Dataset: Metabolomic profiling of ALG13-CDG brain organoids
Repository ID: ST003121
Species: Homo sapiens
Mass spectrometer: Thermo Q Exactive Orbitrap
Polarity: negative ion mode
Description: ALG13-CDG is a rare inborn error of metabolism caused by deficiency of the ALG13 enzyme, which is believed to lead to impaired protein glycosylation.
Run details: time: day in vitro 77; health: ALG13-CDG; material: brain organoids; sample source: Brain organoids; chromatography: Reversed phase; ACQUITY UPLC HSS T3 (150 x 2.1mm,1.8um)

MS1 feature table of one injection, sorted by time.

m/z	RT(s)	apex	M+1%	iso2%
174.947	596	6.7e5	-	-
178.973	597	5.6e6	3	-
117.929	597	5.1e6	-	-
121.030	597	4.8e6	-	-
171.030	597	1.9e6	-	-
113.025	597	1.4e6	-	-
159.103	597	9.7e5	-	-
131.035	598	1.6e6	-	-
199.023	598	1.4e6	-	-
201.026	598	1.1e6	13	17
145.062	598	1.1e6	-	-
156.991	598	9.0e5	-	-
216.854	598	8.9e5	-	-
213.038	598	6.6e5	-	-
130.944	599	1.1e7	-	-
101.025	599	5.1e6	-	-
94.981	599	1.8e6	-	-
237.871	599	8.3e5	-	-
206.968	599	1.7e6	-	-
300.127	599	1.2e6	-	-
116.973	599	1.1e6	-	-
213.017	600	1.6e6	-	-
155.002	600	8.0e6	-	-
341.025	600	1.3e6	-	-
356.999	600	8.9e5	-	-
238.870	600	8.7e5	-	-
197.007	600	8.0e5	-	-
289.033	601	1.1e7	7	-
133.992	606	5.3e6	3	5
161.914	607	1.1e7	-	-
376.209	608	6.9e5	17	-
174.002	608	1.9e6	-	-
111.020	608	1.7e6	-	-
162.914	608	1.7e6	-	-
188.018	608	1.0e6	-	-
237.950	608	8.5e5	-	-
159.919	608	7.5e5	-	-
146.966	609	1.0e7	-	-
124.984	609	7.0e6	-	-
326.193	609	3.1e6	14	-
159.965	609	3.0e6	-	-
207.879	609	6.6e5	-	-
143.992	610	4.2e6	2	-
155.010	610	1.5e6	-	-
130.015	611	9.9e6	-	-
99.009	611	7.2e5	-	-
89.025	612	1.9e7	-	-
130.051	613	1.2e7	5	-
171.987	613	3.3e6	4	-
130.015	614	1.2e7	-	-
162.041	614	5.2e6	-	-
134.895	614	3.8e6	-	-
181.947	614	2.1e6	-	-
247.018	614	9.3e5	-	-
158.939	614	6.3e5	-	-
88.041	614	1.2e6	-	-
244.044	614	7.3e5	-	-
130.051	617	1.2e7	-	-
322.044	617	1.6e6	-	-
171.007	618	6.0e6	-	-
192.034	618	5.9e5	-	-
119.035	619	6.9e6	-	-
662.604	621	5.4e6	117	-
540.054	621	2.2e6	16	-
993.650	621	1.8e6	65	-
711.090	621	1.7e6	55	-
760.078	621	1.5e6	25	-
73.569	621	1.1e6	-	-
73.569	621	6.7e5	-	-
744.104	621	5.8e5	27	-
171.041	622	1.0e7	-	-
203.067	622	7.4e6	-	-
127.051	623	5.1e6	-	-
206.968	623	2.4e6	-	-
128.035	623	7.0e6	-	-
110.976	624	2.1e6	-	-
197.007	625	4.1e6	7	-
184.986	625	1.9e6	-	-
199.023	625	1.5e6	8	-
157.026	625	5.9e5	-	-
105.019	625	6.1e5	-	-
127.051	626	1.6e7	-	-
136.992	626	1.4e6	-	-
128.035	627	1.6e7	-	-
130.944	627	1.1e7	-	-
164.896	627	8.8e5	-	-
301.044	627	1.7e6	-	-
302.992	628	3.0e6	7	-
285.070	628	2.7e6	12	-
182.997	628	9.3e5	-	-
313.065	629	1.3e6	-	-
407.142	629	6.1e5	-	-
128.035	629	1.5e7	6	-
168.991	629	7.2e6	-	-
130.944	630	1.3e7	-	-
259.022	630	1.1e7	-	-
199.038	630	2.7e6	6	-
100.004	631	1.1e7	-	-
194.095	632	1.4e6	-	-
300.127	632	9.4e5	-	-
115.040	632	1.1e7	-	-
78.959	632	6.5e6	-	-
104.044	632	1.0e6	-	-
130.944	633	1.2e7	-	-
197.043	633	7.4e5	-	-
373.065	634	1.7e6	13	-
279.065	635	6.7e5	-	-
132.030	638	9.0e6	4	-
242.028	638	2.2e6	9	-
230.007	638	1.6e6	-	-
266.968	638	1.6e6	-	-
287.049	638	9.1e5	-	-
251.989	638	8.5e5	-	-
130.944	638	1.2e7	-	-
214.033	638	6.3e6	7	-
268.916	638	4.7e6	12	-
356.999	638	1.2e6	-	-
170.995	638	8.8e5	-	-
98.974	638	7.8e5	-	-
228.018	638	7.3e5	-	-
324.010	639	1.2e6	-	-
288.949	639	1.2e6	-	-
78.959	640	9.9e6	-	-
338.988	640	6.6e6	-	-
250.994	640	6.4e6	5	-
169.994	640	2.2e6	-	-
360.970	640	9.8e5	-	-
204.904	644	1.1e6	-	-
128.950	644	7.2e5	-	-
130.944	645	1.3e7	-	-
278.988	645	1.9e6	-	-
113.926	645	1.7e6	-	-
151.007	645	1.4e6	-	-
154.975	645	1.3e6	-	-
161.894	645	1.0e6	-	-
158.893	645	8.0e5	-	-
201.905	645	7.2e5	-	-
144.030	649	1.6e6	-	-
156.895	649	1.4e6	-	-
190.072	652	1.5e7	7	1
146.046	652	4.0e6	6	-
159.894	652	1.5e6	-	-
158.893	652	8.7e5	-	-
272.054	654	9.6e6	8	-
295.042	655	6.1e5	-	-
148.008	656	1.5e6	-	-
158.893	658	8.7e5	-	-
187.061	658	7.1e5	-	-
185.043	659	2.4e6	-	-
130.944	660	1.4e7	-	-
169.012	660	7.8e6	-	-
119.035	660	6.8e6	-	-
132.924	660	4.3e6	-	-
197.043	660	2.7e6	8	-
145.051	660	2.6e6	-	-
162.894	660	2.3e6	-	-
174.077	660	2.2e6	9	-
160.893	660	1.6e6	-	-
225.038	660	1.3e6	-	-
213.038	660	1.1e6	-	-
323.028	661	1.6e7	-	-
324.031	663	1.6e6	-	-
421.005	663	6.4e5	-	-
78.959	664	3.8e6	-	-
89.025	664	1.6e7	-	-
130.944	664	1.3e7	-	-
297.022	667	1.3e6	-	-
245.114	670	6.2e5	-	-
119.035	670	5.5e6	-	-
160.062	671	1.0e7	6	-
130.944	674	1.2e7	-	-
169.012	674	7.9e6	6	-
251.015	674	7.8e5	-	-
92.975	675	7.0e5	-	-
176.909	675	9.3e5	-	-
103.040	676	1.8e7	-	-
174.908	676	6.6e5	-	-
173.910	676	6.5e5	-	-
145.992	677	9.9e5	-	-
362.050	679	2.8e6	12	-
347.039	680	1.5e6	-	-
332.199	681	5.8e5	-	-
133.051	681	2.0e6	-	-
376.118	683	3.3e6	15	4
404.113	683	5.7e5	-	-
103.040	684	1.7e7	-	-
144.030	684	8.0e6	-	-
94.030	684	2.3e6	6	-
96.970	684	1.8e7	-	-
212.075	684	6.8e6	-	-
182.013	684	6.7e6	-	-
89.025	685	1.3e7	-	-
216.088	685	4.1e6	9	-
352.158	685	3.7e6	14	3
96.970	686	1.7e7	-	-
182.013	686	7.3e6	4	5
113.025	686	1.4e6	-	-
130.944	687	1.2e7	-	-
87.045	687	1.1e7	-	-
180.042	687	1.7e6	9	-
266.076	688	5.7e5	-	-
130.944	689	1.1e7	-	-
87.045	690	1.2e7	-	-
258.059	690	2.9e6	9	-
275.981	690	7.0e5	-	-
286.054	690	6.8e5	-	-
87.045	692	1.2e7	-	-
100.004	692	4.2e6	-	-
166.018	693	7.0e6	-	-
87.045	694	1.4e7	-	-
103.040	696	1.6e7	-	-
96.970	696	1.6e7	-	-
89.025	696	1.2e7	-	-
251.071	696	7.2e6	10	4
204.088	696	9.0e5	-	-
166.018	696	1.7e7	4	4
162.023	696	2.7e6	7	-
234.135	696	1.9e6	12	-
133.992	696	1.2e6	-	-
174.114	696	9.8e5	-	-
119.035	697	6.0e6	-	-
248.021	697	8.2e5	-	-
230.176	697	5.7e5	-	-
103.040	700	1.5e7	-	-
87.045	700	1.8e7	-	-
130.944	700	1.3e7	-	-
101.025	700	1.3e7	-	-
187.061	700	2.5e6	-	-
158.119	701	5.5e6	-	-
132.924	701	4.3e6	-	-
116.921	701	3.8e6	-	-
143.035	701	3.1e6	6	-
172.958	701	2.7e6	-	-
223.020	701	1.5e6	9	-
117.919	701	1.1e6	-	-
153.020	701	8.5e5	-	-
136.041	701	8.3e5	-	-
118.030	701	7.8e5	-	-
122.061	701	6.3e5	-	-
168.067	701	6.0e5	-	-
131.035	703	2.5e6	6	-
215.185	703	5.7e5	-	-
155.002	704	8.7e6	-	-
99.009	704	2.6e6	-	-
156.067	704	1.5e6	-	-
362.066	704	5.7e5	-	-
103.040	704	1.4e7	-	-
131.944	704	1.6e6	-	-
192.034	704	6.8e5	-	-
173.046	707	8.1e5	-	-
261.038	707	7.8e5	-	-
117.056	707	1.3e7	-	-
130.944	708	1.3e7	-	-
218.140	709	8.6e6	-	-
155.002	709	8.0e6	-	-
340.070	709	2.6e6	-	-
160.062	709	2.0e6	6	-
242.065	709	7.5e5	-	-
114.020	710	1.3e7	-	-
199.059	711	1.6e6	-	-
101.025	713	1.7e7	-	-
146.046	714	3.7e6	-	-
228.049	714	1.4e6	8	-
158.025	714	1.1e6	-	-
113.061	715	8.2e5	-	-
157.051	715	6.0e5	-	-
317.057	718	6.8e6	-	-
339.039	718	6.9e5	-	-
218.098	719	3.1e6	-	-
218.096	719	9.0e5	-	-
365.156	719	7.5e5	-	-
130.944	721	1.1e7	-	-
316.080	721	4.3e6	12	-
459.196	721	2.0e6	-	-
88.041	721	1.9e6	-	-
306.119	721	1.7e6	12	-
159.066	721	1.3e6	-	-
319.028	721	5.8e5	22	-
129.056	721	8.7e6	-	-
119.035	721	5.5e6	-	-
318.028	721	5.3e6	8	3
254.080	721	4.3e6	10	27
328.101	721	1.5e6	-	-
281.099	721	1.0e6	-	-
300.106	722	1.3e7	12	1
146.082	722	5.3e6	7	-
320.134	722	1.4e6	17	-
382.109	722	6.4e5	-	-
97.066	722	6.1e5	-	-
129.056	723	1.7e7	-	-
218.098	723	3.7e6	-	-
219.101	723	1.9e6	7	-
342.116	723	9.9e5	15	-
218.112	723	7.5e5	-	-
218.094	723	5.7e5	-	-
218.109	723	3.3e6	-	-
218.111	723	1.2e6	-	-
71.050	723	7.7e5	-	-
186.077	725	6.6e5	-	-
155.002	726	6.7e6	-	-
211.059	726	8.3e5	-	-
111.045	726	7.3e5	-	-
199.001	726	5.9e5	-	-
599.313	727	9.2e5	32	-
364.081	728	1.8e7	13	4
130.944	728	1.2e7	-	-
386.063	728	1.3e6	16	-
87.009	730	1.7e7	-	-
96.970	730	9.8e6	-	-
119.035	731	5.3e6	-	-
147.066	732	3.4e6	7	-
96.970	733	1.0e7	-	-
218.139	733	8.8e6	-	-
200.166	733	1.3e6	-	-
171.066	733	1.1e6	-	-
711.145	733	6.0e5	30	-
130.944	734	1.2e7	-	-
414.097	734	1.8e6	-	-
412.082	735	6.6e5	-	-
347.058	736	2.9e6	-	-
693.119	737	1.5e6	23	-
320.062	738	6.6e5	-	-
343.040	739	7.0e5	-	-
496.268	739	6.6e5	-	-
428.059	740	1.0e6	-	-
87.009	741	1.6e7	-	-
444.033	741	8.0e5	-	-
99.045	742	3.6e6	-	-
96.970	743	8.9e6	-	-
183.028	743	2.2e6	-	-
119.035	744	5.2e6	-	-
127.040	745	1.2e6	-	-
165.991	745	6.6e5	-	-
198.017	747	7.1e6	4	-
203.093	747	6.2e5	-	-
122.985	747	6.2e5	-	-
227.041	749	6.9e5	-	-
218.140	751	9.5e6	11	-
113.025	753	1.0e6	-	-
204.981	755	5.8e5	-	-
103.040	756	1.1e7	-	-
229.033	756	2.0e6	7	-
71.014	756	1.3e6	-	-
169.051	756	9.8e5	-	-
254.078	757	7.4e5	-	-
147.030	758	1.3e7	5	1
178.062	758	2.3e6	9	-
115.004	759	1.7e6	-	-
181.051	760	1.5e7	9	1
130.944	760	1.2e7	-	-
144.067	760	1.9e6	8	-
134.073	760	1.4e6	-	-
135.045	762	5.6e5	-	-
188.093	765	1.3e6	-	-
101.025	767	1.5e7	-	-
130.944	767	1.2e7	-	-
96.970	767	8.2e6	-	-
116.921	767	3.5e6	-	-
141.056	767	1.1e6	-	-
119.035	770	5.4e6	-	-
154.088	770	3.6e6	-	-
114.093	770	3.2e6	-	-
94.981	770	2.9e6	-	-
108.996	770	1.5e6	-	-
141.056	770	1.3e6	-	-
222.077	770	1.0e6	-	-
174.023	770	9.7e5	-	-
259.093	770	6.0e5	-	-
130.944	770	1.2e7	-	-
173.082	770	3.4e6	-	-
130.944	771	1.1e7	-	-
215.092	772	1.1e6	10	-
155.002	775	7.4e6	-	-
103.040	775	6.7e6	-	-
87.009	777	1.1e7	-	-
130.944	778	1.2e7	-	-
169.048	778	3.8e6	-	-
176.039	778	3.1e6	5	5
103.004	778	2.8e6	-	-
201.077	778	2.5e6	8	-
130.944	779	1.1e7	-	-
143.071	782	2.4e6	8	-
169.018	782	1.4e6	-	-
130.944	783	1.1e7	-	-
119.035	784	5.2e6	-	-
254.078	785	1.5e7	11	1
158.082	785	2.1e6	-	-
328.045	785	5.9e5	-	-
274.166	786	7.9e5	17	-
172.098	787	3.2e6	-	-
147.030	787	1.7e6	-	-
189.041	787	7.6e5	-	-
186.974	788	5.6e5	-	-
117.019	788	9.5e6	-	-
112.986	789	6.0e6	-	-
116.929	790	1.7e7	-	-
130.944	791	1.1e7	-	-
87.009	791	9.4e6	-	-
150.056	792	8.5e5	-	-
199.059	792	5.9e5	-	-
